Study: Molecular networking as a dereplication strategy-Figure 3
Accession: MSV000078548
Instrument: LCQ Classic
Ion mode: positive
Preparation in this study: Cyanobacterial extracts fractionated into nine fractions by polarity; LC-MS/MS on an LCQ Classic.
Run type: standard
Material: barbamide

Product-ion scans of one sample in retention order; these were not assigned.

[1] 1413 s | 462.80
Ion m/z,abundance (%)
133.91,18
188.11,7
206.60,1
216.88,1
218.79,100
219.85,16
220.71,5
244.05,3
244.75,13
275.86,6
377.93,1
390.78,3
424.79,1
444.81,3

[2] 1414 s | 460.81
Ion m/z,abundance (%)
133.94,19
178.77,2
187.73,5
206.70,2
218.77,100
242.70,13
424.42,3
436.63,2

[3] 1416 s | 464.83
Ion m/z,abundance (%)
133.97,14
134.68,2
187.92,3
189.98,4
208.55,1
218.78,100
219.85,25
221.80,4
244.86,3
246.63,14
338.68,2
428.86,2
437.23,4

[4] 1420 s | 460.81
Ion m/z,abundance (%)
133.95,14
187.93,5
206.76,1
217.98,2
218.76,100
242.76,10
389.51,2
415.17,2
418.35,2
450.04,2

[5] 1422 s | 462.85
Ion m/z,abundance (%)
133.93,11
134.71,2
172.76,1
180.50,1
188.17,2
208.77,2
218.75,100
219.70,11
220.87,5
242.69,1
244.74,13
273.74,2
310.57,2
380.36,1

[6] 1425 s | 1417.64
Ion m/z,abundance (%)
898.49,3
1306.76,4
1307.77,7
1308.76,6
1309.71,10
1341.98,3
1342.85,7
1343.76,35
1344.78,30
1345.67,48
1378.63,6
1379.64,29
1380.65,54
1381.61,100

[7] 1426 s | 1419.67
Ion m/z,abundance (%)
1308.55,8
1309.68,8
1310.80,6
1311.73,6
1343.85,7
1344.73,17
1345.71,40
1346.71,28
1347.65,37
1380.55,12
1381.22,13
1381.83,31
1382.65,60
1383.61,100

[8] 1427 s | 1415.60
Ion m/z,abundance (%)
590.95,1
592.43,1
844.65,1
896.95,2
897.94,2
898.57,1
1305.75,5
1307.71,11
1341.74,23
1342.84,15
1343.71,46
1377.66,12
1378.69,33
1379.64,100

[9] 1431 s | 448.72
Ion m/z,abundance (%)
133.91,20
172.91,1
188.04,16
218.09,2
218.84,100
219.89,11
220.82,2
417.76,6

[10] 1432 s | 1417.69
Ion m/z,abundance (%)
623.90,23
896.90,31
899.13,8
941.03,17
1078.96,18
1145.05,5
1225.88,31
1307.55,18
1343.47,2
1344.58,18
1380.74,44
1381.62,100
1382.76,6

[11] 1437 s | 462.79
Ion m/z,abundance (%)
133.96,13
178.46,1
188.01,5
218.74,100
219.81,16
220.86,9
242.74,6
244.90,10
378.22,2
431.99,3

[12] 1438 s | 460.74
Ion m/z,abundance (%)
133.98,20
180.55,2
188.02,9
206.67,2
218.75,100
242.73,17
375.49,3
414.93,2
428.91,8
460.59,5
